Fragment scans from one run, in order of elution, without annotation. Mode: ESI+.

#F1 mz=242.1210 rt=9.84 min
154.9302 4
155.9865 14
168.0894 4
182.0949 16
184.0794 5
204.0361 12
207.2012 17
210.2654 7
223.2598 7
224.2185 100
225.2163 52

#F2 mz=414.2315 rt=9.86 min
100.1004 7
269.2048 4
301.2217 14
302.3270 5
315.2253 90
327.2240 8
354.3977 5
355.4135 5
357.2332 14
378.4489 5
395.3633 13
396.3316 34
397.3484 100
406.0747 12

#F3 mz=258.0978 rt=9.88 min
89.0983 8
103.0204 5
128.1709 6
145.0453 9
158.0717 5
182.1851 5
183.9974 13
188.1698 5
198.1514 25
201.0173 9
202.2512 9
215.2716 10
216.9821 11
228.2793 5
240.2437 100
241.2082 36

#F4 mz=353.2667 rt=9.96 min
144.1565 7
171.1230 17
172.2121 17
173.1489 36
174.0927 7
191.2250 5
218.2512 36
220.2614 46
221.0927 15
227.1839 7
265.2868 7
266.2567 7
279.2729 9
285.2205 5
291.3436 5
292.9933 19
295.1561 11
307.3736 11
317.3521 7
334.3927 21
335.3682 100
336.3482 32

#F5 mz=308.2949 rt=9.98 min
102.0687 10
129.0640 44
142.0670 4
171.1572 59
176.1060 100
198.2002 6
218.1494 53
245.2566 8
290.2811 10

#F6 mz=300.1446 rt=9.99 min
212.2359 7
242.2347 9
282.3490 100
283.3052 28

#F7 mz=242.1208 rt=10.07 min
182.2012 37
196.1166 11
196.8834 5
200.1729 9
225.2195 100
236.1697 7

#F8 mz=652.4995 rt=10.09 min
171.0633 50
227.1478 100
634.8057 8
635.5172 17

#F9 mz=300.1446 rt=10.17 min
93.0449 5
146.0653 7
168.1620 7
212.0551 14
218.7938 6
237.9178 5
255.2445 7
258.3226 6
265.2442 4
282.3140 100

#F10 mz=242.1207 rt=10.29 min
155.1671 7
161.0891 6
171.1695 6
182.1693 30
196.1153 22
208.1610 5
214.2051 9
224.2058 100

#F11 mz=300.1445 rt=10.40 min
81.0935 12
93.0398 6
106.1087 8
127.9451 5
139.0695 13
140.1157 6
143.0673 8
154.9506 13
208.1898 6
212.1040 20
216.2364 7
218.9744 21
226.2572 6
228.2498 19
231.9344 7
239.1285 9
240.2162 14
258.2644 18
259.1252 15
273.2545 19
282.2220 100
283.2362 64

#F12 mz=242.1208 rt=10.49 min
95.0460 5
165.1139 8
182.0482 36
182.8550 20
198.1756 10
200.1882 9
201.1078 6
207.2390 39
212.9252 6
224.2636 93
225.2059 100

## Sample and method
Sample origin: Homo sapiens
Acquired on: LTQ Orbitrap Velos
Strain: HEK293T cell line
Material: cultured cells (lipid extract)
Genotype: empty vector control
Method: positive ion mode lipidomics, LC-MS/MS
Project: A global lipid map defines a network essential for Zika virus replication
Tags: lipidomics, Zika virus
Accession: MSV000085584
